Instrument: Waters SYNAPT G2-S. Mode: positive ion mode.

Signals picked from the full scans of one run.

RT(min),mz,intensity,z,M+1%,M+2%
18.83,728.5938,7.4e2,-,-,-
18.83,539.3448,7.0e2,-,-,-
18.83,760.5702,5.6e2,-,-,-
18.83,230.1395,5.5e2,-,-,-
18.83,656.5255,5.5e2,-,-,-
18.83,483.3689,5.0e2,-,-,-
18.83,153.1019,4.7e2,-,-,-
18.89,184.1805,2.2e3,-,-,-
18.89,820.7368,1.2e3,-,-,-
18.89,256.2631,1.0e3,-,-,-
18.89,828.5153,6.3e2,-,-,-
18.89,780.7005,6.2e2,-,-,-
18.89,792.6551,5.8e2,-,-,-
18.89,235.1814,5.6e2,-,-,-
18.89,225.1594,5.4e2,-,-,-
18.89,702.5305,5.4e2,-,-,-
18.89,772.6075,5.2e2,-,-,-
18.97,427.3876,1.5e3,-,-,-
18.97,792.6692,1.2e3,-,-,-
18.97,354.2839,1.0e3,-,-,-
18.97,269.2662,9.3e2,-,-,-
18.97,328.2026,7.7e2,-,-,-
18.97,212.2007,7.7e2,-,-,-
18.97,732.5455,7.6e2,-,-,-
18.97,445.2630,6.5e2,-,-,-
18.97,634.4492,6.5e2,-,-,-
18.97,180.1012,5.8e2,-,-,-
18.97,240.2060,5.6e2,-,-,-
18.97,805.5974,4.7e2,-,-,-
18.97,314.2803,4.6e2,-,-,-
19.03,182.1904,1.5e3,-,-,-
19.03,207.1852,9.6e2,-,-,-
19.03,193.1456,9.5e2,-,-,-
19.03,268.2971,8.5e2,-,-,-
19.03,502.3724,7.4e2,-,-,-
19.03,324.2001,7.2e2,-,-,-
19.03,703.5031,6.3e2,-,-,-
19.03,118.0653,5.6e2,-,-,-
19.03,759.5709,5.1e2,-,-,-
19.03,790.5887,4.9e2,-,-,-
19.03,535.4694,4.7e2,-,-,-
19.11,307.2013,1.7e3,-,-,-
19.11,199.1801,1.2e3,-,-,-
19.11,816.6499,1.2e3,-,-,-
19.11,823.7510,9.5e2,-,-,-
19.11,800.2454,9.0e2,-,-,-
19.11,570.4550,8.1e2,-,-,-
19.11,166.1342,7.5e2,-,-,-
19.11,271.1522,6.3e2,-,-,-
19.11,694.6292,6.1e2,-,-,-
19.11,746.5647,5.8e2,-,-,-
19.11,297.0451,5.5e2,-,-,-
19.11,825.7675,5.5e2,-,-,-
19.11,638.6063,5.0e2,-,-,-
19.17,239.1483,1.1e3,-,-,-
19.17,764.2119,1.1e3,-,-,-
19.17,374.3407,1.1e3,-,-,-
19.17,816.6371,1.1e3,-,-,-
19.17,459.2806,9.9e2,-,-,-
19.17,740.4620,8.0e2,-,-,-
19.17,246.7836,7.4e2,-,-,-
19.17,340.3928,7.0e2,-,-,-
19.17,473.3207,6.1e2,-,-,-
19.17,846.7520,6.0e2,-,-,-
19.17,793.6643,5.9e2,-,-,-
19.17,213.2398,5.2e2,-,-,-
19.23,789.6213,8.0e2,-,-,-
19.23,308.2317,7.6e2,-,-,-
19.23,220.1691,7.4e2,-,-,-
19.23,703.4133,7.2e2,-,-,-
19.23,846.6941,7.1e2,-,-,-
19.23,285.2903,6.5e2,-,-,-
19.23,428.3734,6.4e2,-,-,-
19.23,228.2320,5.6e2,-,-,-
19.23,566.6213,5.6e2,-,-,-
19.23,364.3157,5.1e2,-,-,-
19.31,380.2928,1.2e3,-,-,-
19.31,752.6349,6.6e2,-,-,-
19.31,801.2422,5.9e2,-,-,-
19.31,813.6177,4.6e2,-,-,-
19.37,371.3259,1.7e3,-,-,-
19.37,347.3130,1.1e3,-,-,-
19.37,815.6514,9.2e2,-,-,-
19.37,325.2081,7.0e2,-,-,-
19.37,379.1928,5.6e2,-,-,-
19.45,313.3199,1.1e3,-,-,-
19.45,413.2628,1.1e3,-,-,-
19.45,829.6597,9.9e2,-,-,-
19.45,806.7177,6.2e2,-,-,-
19.45,262.1797,5.6e2,-,-,-
19.45,744.5528,5.4e2,-,-,-
19.51,343.2950,2.3e3,-,-,-
19.51,182.1723,8.9e2,-,-,-
19.51,459.2764,8.6e2,-,-,-
19.51,685.4323,7.0e2,-,-,-
19.51,746.5526,6.5e2,-,-,-
19.51,236.1653,6.3e2,-,-,-
19.51,402.4078,5.9e2,-,-,-
19.51,745.5431,5.8e2,-,-,-
19.51,335.3398,5.0e2,-,-,-
